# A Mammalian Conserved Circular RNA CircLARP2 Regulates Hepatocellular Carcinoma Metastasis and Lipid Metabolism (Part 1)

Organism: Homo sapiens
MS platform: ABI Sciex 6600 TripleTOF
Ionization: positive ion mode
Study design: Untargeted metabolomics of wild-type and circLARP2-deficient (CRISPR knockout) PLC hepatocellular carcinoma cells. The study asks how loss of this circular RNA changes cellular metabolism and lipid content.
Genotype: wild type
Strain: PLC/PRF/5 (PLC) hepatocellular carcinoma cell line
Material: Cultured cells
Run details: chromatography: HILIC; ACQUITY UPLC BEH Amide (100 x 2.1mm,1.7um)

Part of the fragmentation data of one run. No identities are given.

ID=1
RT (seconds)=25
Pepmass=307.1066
# m/z (Th),Abundance
57.0685,50
77.0367,50
121.0180,50
121.0273,50
149.0175,100
183.0896,50
213.0517,50
264.0543,50
$$$$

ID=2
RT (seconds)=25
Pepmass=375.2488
# m/z (Th),Abundance
149.0209,33
263.0323,67
263.0505,100
319.1023,100
$$$$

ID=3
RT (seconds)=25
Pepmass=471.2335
# m/z (Th),Abundance
386.1680,100
$$$$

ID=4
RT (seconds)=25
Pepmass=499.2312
# m/z (Th),Abundance
419.2762,100
419.3079,34
419.3194,11
$$$$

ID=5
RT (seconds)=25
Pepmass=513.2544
# m/z (Th),Abundance
177.1080,50
307.1054,50
433.2598,50
457.1827,50
513.2505,100
$$$$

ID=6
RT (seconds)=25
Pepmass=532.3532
# m/z (Th),Abundance
46.0688,75
375.1632,50
375.1877,25
431.2002,25
431.2293,75
431.2644,50
435.3625,25
487.3006,75
487.3192,50
532.3576,100
$$$$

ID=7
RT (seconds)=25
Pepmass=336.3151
# m/z (Th),Abundance
45.0341,100
57.0695,100
69.0717,100
71.0856,50
81.0669,50
89.0573,100
89.0679,50
95.0891,100
97.0975,50
107.0859,50
109.1065,50
119.0857,50
133.0825,100
151.0848,50
189.1590,50
301.2822,100
$$$$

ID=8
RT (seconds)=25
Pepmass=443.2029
# m/z (Th),Abundance
443.1937,100
443.2410,6
443.3268,12
$$$$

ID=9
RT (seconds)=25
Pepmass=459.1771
# m/z (Th),Abundance
121.0644,100
133.0808,100
315.1809,100
316.1721,100
403.1880,100
403.2218,100
$$$$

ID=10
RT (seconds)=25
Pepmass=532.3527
# m/z (Th),Abundance
46.0650,100
89.0612,67
133.0906,100
375.1523,67
375.1714,33
431.2264,100
435.3390,33
435.3625,67
435.3742,67
487.2882,33
$$$$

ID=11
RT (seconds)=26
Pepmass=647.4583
# m/z (Th),Abundance
441.2994,1
495.2647,1
551.3254,1
647.4568,100
$$$$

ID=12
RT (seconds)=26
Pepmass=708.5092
# m/z (Th),Abundance
46.0669,7
551.3419,7
607.3849,32
663.4516,100
685.4494,4
708.5090,19
$$$$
